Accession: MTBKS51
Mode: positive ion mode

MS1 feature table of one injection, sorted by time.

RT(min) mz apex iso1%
13.57 410.345 5.2e1 -
13.57 153.956 3.0e1 -
13.59 379.298 3.6e1 -
13.61 570.444 6.1e1 -
13.61 703.517 3.2e1 -
13.61 186.975 5.7e1 -
13.61 834.596 4.7e1 -
13.61 165.985 4.2e1 -
13.61 115.965 4.1e1 -
13.61 241.885 3.4e1 -
13.62 484.378 6.0e1 -
13.62 556.426 3.5e1 -
13.63 639.261 5.4e1 60
13.63 102.508 3.2e1 -
13.65 440.352 6.1e1 -
13.65 512.402 4.1e1 -
13.66 482.390 5.2e1 -
13.66 454.362 4.4e1 -
13.66 340.358 3.9e1 -
13.66 366.317 3.8e1 -
13.67 335.270 3.1e1 -
13.67 834.583 4.6e1 58
13.67 498.386 4.1e1 -
13.68 141.984 6.5e1 -
13.68 410.347 5.1e1 -
13.68 438.369 4.9e1 36
13.69 101.071 6.1e1 -
13.69 113.965 3.7e1 -
13.69 760.548 3.1e1 -
13.70 158.966 4.7e1 -
13.70 791.555 3.1e1 -
13.72 158.962 4.3e1 -
13.72 572.429 4.1e1 -
13.72 340.352 4.0e1 -
13.74 702.511 9.5e1 -
13.74 526.411 6.8e1 -
13.74 142.992 3.1e1 -
13.74 556.422 3.0e1 -
13.75 366.310 4.5e1 -
13.76 424.363 4.8e1 -
13.76 659.495 4.4e1 -
13.76 747.536 3.5e1 -
13.77 438.375 6.3e1 -
13.77 834.584 6.1e1 -
13.77 747.546 4.3e1 -
13.78 570.446 7.4e1 -
13.78 366.318 5.0e1 -
13.78 791.569 3.9e1 -
13.78 154.967 3.4e1 -
13.79 526.420 6.9e1 -
13.79 141.983 5.6e1 -
13.79 149.952 3.2e1 -
13.81 440.356 6.0e1 -
13.81 102.128 3.9e1 -
13.81 165.987 3.3e1 -
13.82 149.025 3.2e1 -
13.83 658.492 1.0e2 -
13.83 468.378 5.2e1 -
13.83 454.367 4.8e1 -
13.83 158.963 3.8e1 -
13.83 835.594 3.5e1 -
13.85 600.450 3.8e1 -
13.85 149.956 3.2e1 -
13.86 410.347 6.0e1 -
13.86 440.350 5.3e1 -
13.86 571.451 4.1e1 -
13.87 615.465 4.8e1 -
13.88 143.961 7.7e1 -
13.88 141.958 3.9e1 -
13.89 496.409 3.7e1 -
13.90 141.985 5.4e1 -
13.90 512.408 4.2e1 -
13.90 427.373 3.6e1 -
13.92 790.564 7.3e1 60
13.92 572.431 4.4e1 -
13.92 542.426 3.3e1 -
13.93 703.521 5.4e1 -
13.93 747.543 4.1e1 -
13.93 394.335 3.4e1 -
13.93 335.273 3.2e1 -
13.95 438.383 7.2e1 34
13.95 528.405 6.9e1 -
13.95 424.368 5.4e1 -
13.96 410.352 6.3e1 -
13.96 284.907 3.8e1 -
13.97 672.509 4.6e1 -
13.97 512.393 4.4e1 -
13.97 141.958 3.4e1 -
13.98 158.004 3.5e1 -
13.99 702.515 1.2e2 -
13.99 141.983 6.6e1 -
13.99 454.367 5.4e1 -
13.99 716.532 4.1e1 40
13.99 485.364 3.1e1 -
14.00 746.540 1.0e2 40
14.00 396.328 3.6e1 -
14.01 760.563 3.6e1 -
14.02 284.912 3.5e1 -
14.03 223.987 6.3e1 -
14.03 615.467 4.9e1 -
14.04 438.376 7.3e1 -
14.04 452.388 6.8e1 -
14.04 394.344 3.1e1 -
14.05 424.359 6.3e1 -
14.05 540.427 5.1e1 -
14.05 243.881 4.7e1 -
14.05 468.378 4.2e1 -
14.05 704.530 3.1e1 -
14.05 584.453 4.1e1 -
14.05 165.989 3.8e1 -
14.06 542.412 4.2e1 -
14.07 659.499 6.0e1 -
14.07 408.361 4.5e1 -
14.07 483.397 3.2e1 -
14.08 512.404 4.8e1 -
14.08 366.313 4.8e1 -
14.08 380.326 3.7e1 -
14.09 450.398 4.6e1 -
14.09 834.585 4.2e1 -
14.09 616.461 3.4e1 -
14.09 462.394 3.2e1 -
14.09 487.353 3.1e1 -
14.11 438.382 8.8e1 -
14.11 496.406 5.0e1 -
14.11 421.340 3.5e1 -
14.12 747.538 4.1e1 45
14.13 223.988 7.4e1 -
14.13 703.526 4.3e1 -
14.13 464.412 3.3e1 -
14.13 483.411 3.1e1 -
14.14 186.978 6.7e1 -
14.14 440.349 6.3e1 -
14.14 100.013 3.2e1 -
14.15 484.375 7.8e1 -
14.15 790.563 6.5e1 -
14.15 424.367 5.5e1 -
14.15 527.422 4.8e1 -
14.15 573.442 3.1e1 -
14.16 182.962 8.9e1 -
14.16 662.214 4.4e1 -
14.16 427.377 3.7e1 -
14.16 422.367 3.3e1 -
14.16 145.957 3.4e1 -
14.17 410.347 6.7e1 -
14.17 487.348 3.8e1 -
14.17 760.562 3.1e1 51
14.18 165.987 3.6e1 -
14.18 379.305 3.3e1 -
14.19 528.403 8.0e1 -
14.19 454.372 6.1e1 -
14.19 498.388 5.2e1 -
14.19 465.393 4.2e1 -
14.20 615.472 6.1e1 -
14.21 572.437 6.3e1 -
14.21 422.363 3.2e1 -
14.21 356.384 5.1e1 -
14.21 572.423 5.0e1 -
14.21 366.320 4.6e1 -
14.21 154.970 3.1e1 -
14.22 661.210 8.9e1 -
14.22 140.996 7.4e1 -
14.22 540.430 5.0e1 -
14.22 115.966 4.8e1 -
14.22 483.396 4.5e1 -
14.22 465.386 4.1e1 -
14.23 438.376 9.9e1 -
14.23 141.984 7.2e1 -
14.23 496.406 5.9e1 48
14.23 600.445 4.1e1 -
14.23 377.318 3.4e1 -
14.24 335.278 3.8e1 -
14.25 526.420 1.2e2 -
14.25 482.396 1.0e2 -
14.25 466.423 4.5e1 -
14.25 443.328 3.8e1 -
14.26 452.395 9.5e1 -
14.26 661.203 8.3e1 -
14.26 102.126 3.4e1 -
14.27 186.981 7.0e1 -
14.27 421.338 3.7e1 -
14.28 450.400 4.6e1 -
14.28 443.321 4.4e1 -
14.29 243.883 5.3e1 -
14.29 512.399 4.3e1 -
14.30 379.297 3.8e1 -
14.31 366.317 5.3e1 -
14.31 284.908 5.0e1 -
14.31 527.424 4.5e1 -
14.31 453.404 3.5e1 -
14.32 421.345 4.5e1 -
14.33 186.979 7.7e1 -
14.34 149.954 3.5e1 -
14.34 451.388 3.1e1 -
14.35 615.465 5.0e1 -
14.35 584.461 4.1e1 -
14.35 716.526 3.6e1 -
14.35 487.356 3.6e1 -
14.35 426.396 3.4e1 -
14.36 484.379 8.5e1 -
14.36 422.360 3.7e1 -
14.36 468.363 3.4e1 -
14.37 466.414 5.8e1 -
14.37 527.414 4.5e1 -
14.37 396.327 4.1e1 -
14.37 141.960 3.4e1 -
14.37 436.385 3.3e1 -
14.38 452.396 9.7e1 -
14.38 540.441 4.6e1 -
14.38 659.493 4.5e1 -
14.38 655.259 4.3e1 -
14.38 538.510 3.1e1 -
14.40 484.371 7.6e1 -
14.41 556.434 4.6e1 -
14.41 790.566 3.6e1 -
14.41 529.420 3.1e1 -
14.42 243.882 5.9e1 -
14.42 615.472 4.9e1 -
14.42 532.464 3.7e1 32
14.43 408.357 5.8e1 -
14.43 480.442 5.1e1 43
14.43 476.413 3.8e1 -
14.43 423.336 3.6e1 -
14.43 576.526 3.2e1 -
14.43 488.402 3.1e1 -
14.43 526.415 1.2e2 -
14.43 468.379 5.2e1 -
14.43 716.531 3.7e1 -
14.44 464.415 6.4e1 -
14.44 498.390 5.7e1 -
14.44 396.332 4.4e1 42
14.45 746.547 6.1e1 -
14.45 571.446 5.5e1 -
14.45 478.429 5.3e1 -
14.46 528.401 8.1e1 -
14.46 450.391 5.2e1 -
14.46 454.433 4.4e1 -
14.46 578.542 3.3e1 -
14.48 572.445 6.3e1 -
14.48 450.399 4.6e1 -
14.48 149.023 3.7e1 -
14.48 760.550 3.1e1 -
14.49 672.499 4.2e1 -
14.49 659.487 3.8e1 -
14.49 661.200 3.2e1 -
14.49 552.518 4.2e1 -
14.49 436.379 3.9e1 -
14.49 524.497 3.4e1 -
14.50 424.364 5.6e1 -
14.50 100.014 3.2e1 -
14.51 527.425 4.5e1 -
14.51 529.405 3.2e1 -
14.51 357.256 3.1e1 -
14.51 401.287 3.1e1 -
14.52 284.905 4.9e1 -
14.52 394.348 4.2e1 -
14.52 504.438 3.9e1 -
14.52 380.329 3.7e1 -
14.52 421.345 3.5e1 -
14.52 516.429 3.1e1 -
14.53 452.404 1.0e2 -
14.53 672.511 3.8e1 -
14.53 426.391 3.5e1 -
14.53 411.349 3.3e1 -
14.53 149.026 3.3e1 -
14.54 502.421 3.8e1 -
14.54 550.514 3.8e1 -
14.54 522.475 3.4e1 -
14.54 534.492 3.2e1 -
14.54 523.464 3.1e1 -
14.54 366.317 5.1e1 -
14.54 506.460 5.1e1 52
14.54 536.505 3.7e1 -
14.54 534.481 3.4e1 -
14.55 452.400 1.0e2 45
14.55 456.439 3.3e1 -
14.56 465.398 4.6e1 -
14.56 453.410 4.3e1 -
14.56 598.474 3.3e1 -
14.57 335.276 4.5e1 -
14.57 394.342 3.4e1 -
14.59 490.431 6.5e1 -
14.59 747.545 3.6e1 -
14.59 142.994 3.3e1 -
14.60 454.397 1.1e2 -
14.60 462.397 4.4e1 -
14.60 590.544 3.7e1 -
14.60 245.878 3.3e1 -
14.60 483.387 3.1e1 -
14.60 584.463 5.9e1 -
14.60 424.362 5.9e1 -
14.60 492.438 5.8e1 -
14.60 564.523 5.3e1 -
14.60 396.333 5.1e1 -
14.60 524.495 4.6e1 -
14.60 520.475 3.9e1 -
14.60 632.595 3.2e1 -
14.60 367.180 3.2e1 -
14.61 464.411 7.0e1 -
14.61 408.360 5.2e1 -
14.61 366.313 5.2e1 -
14.61 476.408 5.1e1 -
14.61 518.451 5.0e1 -
14.62 638.281 4.4e1 -
14.62 552.530 3.7e1 -
14.62 588.521 3.5e1 -
14.62 149.027 3.4e1 -
14.63 410.344 7.0e1 -
14.63 442.427 3.7e1 -
14.63 536.499 3.0e1 -
14.64 615.478 5.4e1 -
14.64 508.466 4.8e1 -
14.64 481.443 3.8e1 -
14.65 639.276 3.1e1 -
14.65 572.436 6.1e1 -
14.65 504.447 6.0e1 -
14.65 628.484 5.0e1 -
14.65 396.326 4.5e1 -
14.65 520.465 4.3e1 -
14.65 493.439 3.9e1 -
14.65 573.449 3.6e1 -
14.65 548.506 3.4e1 -
14.65 790.564 3.1e1 -
14.66 450.394 5.0e1 -
14.67 454.433 7.3e1 -
14.67 638.294 4.6e1 -
14.67 423.335 3.9e1 -
14.67 716.538 3.7e1 -
14.67 592.568 3.4e1 -
14.67 548.498 3.3e1 -
14.67 618.578 3.2e1 -
14.68 498.392 6.6e1 -
14.68 380.322 4.2e1 -
14.68 615.464 3.7e1 -
14.68 485.376 3.4e1 -
14.69 586.467 4.7e1 -
14.70 637.287 1.1e2 -
14.70 142.991 4.2e1 -
14.70 608.592 4.2e1 -
14.71 256.263 9.1e1 -
14.71 584.461 6.4e1 -
14.71 442.433 3.9e1 -
14.71 379.303 3.9e1 -
14.71 477.408 3.4e1 -
14.71 482.414 1.2e2 -
14.71 466.422 9.7e1 42
14.71 517.440 3.8e1 -
14.72 466.427 9.2e1 44
14.73 480.445 7.7e1 -
14.73 445.313 4.6e1 -
14.73 510.484 4.5e1 -
14.73 638.278 3.9e1 -
14.74 443.338 4.0e1 -
14.74 574.520 3.3e1 -
14.75 500.406 3.2e1 -
14.75 493.448 3.1e1 -
14.76 504.445 7.0e1 -
14.76 512.402 5.7e1 -
14.76 502.428 4.8e1 -
14.76 532.473 4.4e1 -
14.76 401.280 4.3e1 -
14.76 485.369 3.4e1 -
14.76 790.549 3.1e1 -
14.76 270.277 1.2e2 -
14.76 488.407 4.2e1 -
14.76 596.584 3.2e1 -
14.77 542.424 6.8e1 -
14.77 408.353 5.3e1 -
14.77 145.959 4.0e1 -
14.77 503.410 3.6e1 -
14.77 142.994 3.1e1 -
14.78 462.392 5.0e1 -
14.78 578.550 4.7e1 -
14.78 616.450 4.2e1 -
14.78 620.591 3.8e1 -
14.79 496.401 4.6e1 -
14.79 483.458 3.6e1 -
14.79 491.433 3.5e1 -
14.80 604.565 4.5e1 -
14.80 672.503 4.3e1 -
14.80 639.263 3.2e1 -
14.80 500.394 3.1e1 -
14.81 548.498 5.2e1 53
14.81 636.608 3.3e1 -
14.81 582.570 3.1e1 -
14.82 270.275 1.2e2 -
14.82 424.358 7.4e1 -
14.82 496.472 5.6e1 -
14.82 554.449 3.2e1 -
14.82 614.469 9.2e1 -
14.82 571.450 5.0e1 -
14.82 396.328 4.8e1 -
14.82 535.484 4.0e1 -
14.83 572.443 7.6e1 -
14.83 145.955 4.9e1 -
14.83 632.586 3.3e1 -
14.84 550.513 6.2e1 45
14.84 580.562 4.9e1 -
14.84 507.461 4.4e1 -
14.84 142.990 4.1e1 -
14.84 470.455 3.8e1 -
